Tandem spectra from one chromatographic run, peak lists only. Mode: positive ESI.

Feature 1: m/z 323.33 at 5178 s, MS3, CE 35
MZ: 135.1799; 151.1588; 162.9823; 168.9366; 181.2784; 183.1749; 194.9607; 197.1188; 203.1913; 205.1255; 223.2930; 243.1924; 245.2996; 247.3042; 279.2940; 287.2828; 295.2892; 305.2187
Rel. Int.: 10; 9; 9; 50; 6; 61; 7; 61; 10; 8; 8; 7; 21; 35; 7; 28; 17; 100

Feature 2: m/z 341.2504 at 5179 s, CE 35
MZ: 135.0137; 187.0938; 245.2420; 247.1908; 299.1681; 305.2490; 323.2995
Rel. Int.: 2; 2; 4; 6; 3; 3; 100

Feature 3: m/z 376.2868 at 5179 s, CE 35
MZ: 134.9419; 195.9963; 219.0479; 245.2613; 255.0938; 263.2958; 271.2480; 287.1763; 305.2448; 309.2072; 327.2689; 331.4061; 335.1756; 337.0885; 341.3289; 345.1327; 349.0952; 359.1830
Rel. Int.: 3; 3; 8; 14; 8; 6; 3; 5; 5; 10; 22; 6; 28; 3; 100; 13; 3; 26

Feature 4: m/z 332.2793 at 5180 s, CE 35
MZ: 109.0919; 117.0425; 119.0840; 142.9373; 183.1441; 185.0224; 187.2411; 197.0366; 223.0009; 226.2291; 239.0177; 240.2862; 256.3012; 287.1926; 297.3063; 301.0901; 301.8460; 314.7971
Rel. Int.: 5; 6; 6; 11; 6; 6; 9; 11; 24; 6; 10; 10; 7; 5; 6; 16; 6; 100

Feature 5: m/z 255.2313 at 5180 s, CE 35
MZ: 130.1523; 143.0470; 157.0926; 171.1441; 181.1139; 184.8570; 194.9091; 197.2240; 199.0398; 219.2349; 237.1631
Rel. Int.: 3; 2; 4; 6; 2; 5; 2; 3; 6; 27; 100

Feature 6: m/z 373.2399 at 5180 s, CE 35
MZ: 116.9997; 145.0892; 147.1243; 153.1083; 159.1529; 173.0234; 214.8686; 254.3057; 265.1775; 279.2491; 281.2181; 299.3236; 323.3547; 327.3016; 337.3130; 355.2968; 356.2493; 370.1720
Rel. Int.: 3; 3; 3; 2; 10; 4; 6; 3; 9; 24; 9; 6; 10; 6; 3; 100; 3; 5

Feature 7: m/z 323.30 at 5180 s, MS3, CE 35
MZ: 109.0188; 134.9526; 149.1138; 159.1389; 161.0531; 167.2669; 169.0290; 178.9797; 183.1944; 197.2122; 201.3019; 209.0535; 211.4777; 245.2696; 247.2491; 279.1391; 295.1172; 305.2819
Rel. Int.: 7; 13; 11; 8; 17; 17; 63; 14; 75; 45; 9; 7; 9; 45; 23; 8; 15; 100

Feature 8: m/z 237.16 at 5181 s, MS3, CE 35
MZ: 95.0200; 96.8424; 109.0114; 111.1015; 123.0847; 135.0596; 137.1040; 148.9732; 163.0198; 177.0132; 181.1832; 211.2522; 219.2477
Rel. Int.: 2; 2; 8; 2; 2; 3; 2; 8; 5; 5; 2; 5; 100

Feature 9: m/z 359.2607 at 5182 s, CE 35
MZ: 164.9058; 172.9075; 210.9295; 247.3050; 251.2973; 253.1229; 265.1610; 272.8546; 315.3890; 328.2499; 341.3294
Rel. Int.: 2; 3; 3; 3; 21; 2; 11; 3; 3; 2; 100

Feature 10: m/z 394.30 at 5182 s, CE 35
MZ: 137.0560; 159.1351; 183.1778; 191.0768; 211.2543; 223.2205; 252.2818; 292.8975; 299.3148; 305.2964; 327.1127; 341.1923; 350.3204; 353.0518; 365.4392; 371.2883; 376.2948; 377.3776
Rel. Int.: 6; 9; 9; 9; 4; 8; 11; 12; 4; 9; 4; 50; 22; 3; 23; 10; 100; 48

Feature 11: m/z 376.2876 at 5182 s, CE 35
MZ: 120.9738; 152.8250; 178.9356; 219.9911; 247.1189; 289.0700; 308.2308; 316.0801; 327.2388; 330.2325; 335.0476; 341.3230; 344.7896; 345.3974; 348.3387; 357.6739; 359.0502; 367.2316
Rel. Int.: 3; 4; 3; 7; 8; 8; 3; 5; 12; 3; 18; 100; 7; 6; 6; 4; 25; 5

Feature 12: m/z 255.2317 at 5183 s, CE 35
MZ: 95.1261; 122.9547; 129.9890; 143.0354; 149.0043; 157.0680; 170.9822; 185.1805; 199.1042; 219.2559; 237.1310
Rel. Int.: 2; 2; 3; 5; 2; 5; 8; 8; 5; 26; 100

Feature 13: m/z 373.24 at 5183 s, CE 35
MZ: 172.9742; 223.1928; 225.1553; 229.1243; 257.2600; 265.3300; 268.7046; 273.1911; 279.0433; 281.3127; 283.2571; 297.3506; 328.1211; 331.9111; 336.7757; 337.9436; 355.3680; 356.1599
Rel. Int.: 8; 3; 5; 5; 5; 6; 3; 8; 13; 33; 4; 3; 9; 4; 7; 5; 100; 5

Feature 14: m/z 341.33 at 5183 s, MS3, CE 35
MZ: 107.0013; 135.4182; 158.9981; 172.8314; 187.0571; 233.0523; 235.0023; 245.4218; 247.3199; 250.4208; 251.2719; 269.3147; 287.3539; 295.3309; 299.5544; 305.1115; 313.1535; 323.3389
Rel. Int.: 12; 19; 10; 11; 3; 19; 6; 5; 19; 6; 41; 11; 10; 8; 7; 14; 14; 100

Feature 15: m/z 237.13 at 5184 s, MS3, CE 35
MZ: 80.8268; 124.9783; 149.0717; 163.1658; 175.4336; 219.1716
Rel. Int.: 4; 2; 9; 6; 2; 100

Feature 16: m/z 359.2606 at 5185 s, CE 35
MZ: 247.2436; 251.2288; 323.2452; 341.2545
Rel. Int.: 3; 22; 2; 100

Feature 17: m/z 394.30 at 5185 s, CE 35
MZ: 156.9570; 214.9619; 230.9485; 242.8345; 247.1787; 271.2837; 285.0579; 290.1172; 311.2847; 323.2524; 341.2179; 345.2026; 349.3414; 351.0929; 353.2808; 358.9692; 376.2240; 377.2838
Rel. Int.: 15; 7; 7; 9; 25; 8; 14; 7; 6; 39; 100; 15; 6; 9; 14; 23; 26; 31

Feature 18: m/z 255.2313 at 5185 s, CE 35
MZ: 95.0393; 108.9312; 143.1027; 157.0573; 163.1055; 167.2176; 171.1039; 185.1351; 199.1307; 219.2650; 237.1155
Rel. Int.: 2; 2; 3; 8; 4; 3; 6; 6; 6; 25; 100

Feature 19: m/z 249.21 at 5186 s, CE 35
MZ: 100.9623; 108.9915; 115.1009; 116.9936; 159.8920; 172.9521; 175.1718; 193.0323; 203.2089; 207.1304; 221.0155; 231.0919
Rel. Int.: 5; 2; 3; 13; 5; 100; 12; 11; 13; 7; 5; 6

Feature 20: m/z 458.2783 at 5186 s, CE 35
MZ: 205.1991; 237.1728; 253.1068; 286.0949; 303.2115; 323.2726; 353.2130; 369.1970; 377.4482; 384.9159; 393.3966; 394.8710; 416.7499; 423.3253; 440.5054; 441.3471; 443.2118; 449.8662
Rel. Int.: 11; 70; 6; 5; 26; 12; 13; 17; 7; 31; 8; 8; 13; 39; 100; 7; 12; 44

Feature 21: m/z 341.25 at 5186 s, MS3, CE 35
MZ: 121.0386; 123.2139; 163.0976; 168.9580; 173.0522; 179.2821; 186.9371; 195.1014; 211.2715; 233.3281; 247.2023; 251.4811; 256.3230; 260.2861; 296.1826; 319.5601; 323.3044; 331.8420
Rel. Int.: 6; 6; 4; 7; 9; 5; 17; 7; 4; 8; 15; 40; 5; 5; 4; 5; 100; 7

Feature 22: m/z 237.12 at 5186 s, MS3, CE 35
MZ: 120.8643; 122.8414; 132.8016; 135.3126; 136.9830; 148.9764; 151.0648; 162.9350; 195.1926; 201.1613; 219.1795
Rel. Int.: 4; 4; 4; 2; 16; 4; 9; 5; 8; 8; 100

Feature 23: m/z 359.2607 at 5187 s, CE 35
MZ: 187.0151; 233.1037; 253.2556; 265.2604; 287.1367; 323.3763; 341.2994
Rel. Int.: 5; 4; 4; 10; 3; 4; 100

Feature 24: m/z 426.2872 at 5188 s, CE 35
MZ: 205.9942; 226.1467; 281.3084; 321.1875; 331.1243; 336.3644; 366.4023; 372.6992; 381.0347; 384.3928; 389.2808; 390.2734; 391.2479; 395.2370; 397.9263; 408.2234; 409.3701; 411.0120
Rel. Int.: 4; 5; 5; 5; 7; 6; 7; 4; 10; 4; 6; 17; 5; 5; 5; 100; 8; 4

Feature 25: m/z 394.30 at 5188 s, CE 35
MZ: 162.9189; 188.8157; 191.0814; 199.0620; 211.2190; 259.2794; 263.9755; 274.9148; 286.2697; 327.3014; 341.1340; 344.8751; 350.3479; 359.1103; 371.9386; 377.4316
Rel. Int.: 24; 11; 26; 10; 11; 22; 10; 8; 13; 9; 83; 36; 40; 49; 34; 100

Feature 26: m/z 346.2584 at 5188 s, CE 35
MZ: 135.0113; 140.9574; 153.0714; 197.2470; 225.2447; 227.2080; 234.7440; 251.1360; 261.2902; 275.2747; 279.2868; 297.2236; 310.1737; 310.8649; 315.0700; 328.3714; 329.1364; 336.8238
Rel. Int.: 7; 8; 9; 13; 11; 10; 7; 15; 15; 10; 36; 12; 36; 22; 11; 100; 52; 8

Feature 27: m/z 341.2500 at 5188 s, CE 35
MZ: 175.0550; 247.3102; 307.2884; 324.1114; 325.3111
Rel. Int.: 2; 3; 6; 5; 100

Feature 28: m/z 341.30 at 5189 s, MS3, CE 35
MZ: 120.9578; 134.9798; 144.7850; 149.2534; 159.0182; 173.1064; 187.0481; 224.5826; 233.1647; 247.2726; 251.3347; 323.3551
Rel. Int.: 19; 23; 27; 11; 9; 17; 5; 4; 30; 5; 12; 100

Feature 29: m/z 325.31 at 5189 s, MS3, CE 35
MZ: 111.1267; 117.1645; 124.6709; 130.9734; 148.9823; 151.0898; 157.1841; 169.3039; 170.9920; 177.0228; 185.2990; 199.0886; 246.9926; 255.0557; 274.2573; 289.2684; 297.1118; 307.2278
Rel. Int.: 5; 6; 4; 18; 15; 7; 5; 3; 5; 9; 4; 6; 20; 7; 6; 5; 9; 100

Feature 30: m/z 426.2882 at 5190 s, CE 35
MZ: 129.0210; 188.9782; 214.0619; 223.2139; 281.0237; 313.9544; 315.6775; 323.2801; 328.8596; 339.2428; 343.1436; 380.0171; 390.8412; 406.2005; 408.3070; 409.2467; 411.0641; 413.1615
Rel. Int.: 12; 19; 10; 9; 9; 9; 9; 14; 8; 36; 19; 35; 20; 17; 100; 27; 16; 13

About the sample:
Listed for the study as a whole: food metagenome, blank sample
Mass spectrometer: LTQ-FT (Thermo Fisher Scientific)
Sample: food: Yogurt; organism: food metagenome
Project: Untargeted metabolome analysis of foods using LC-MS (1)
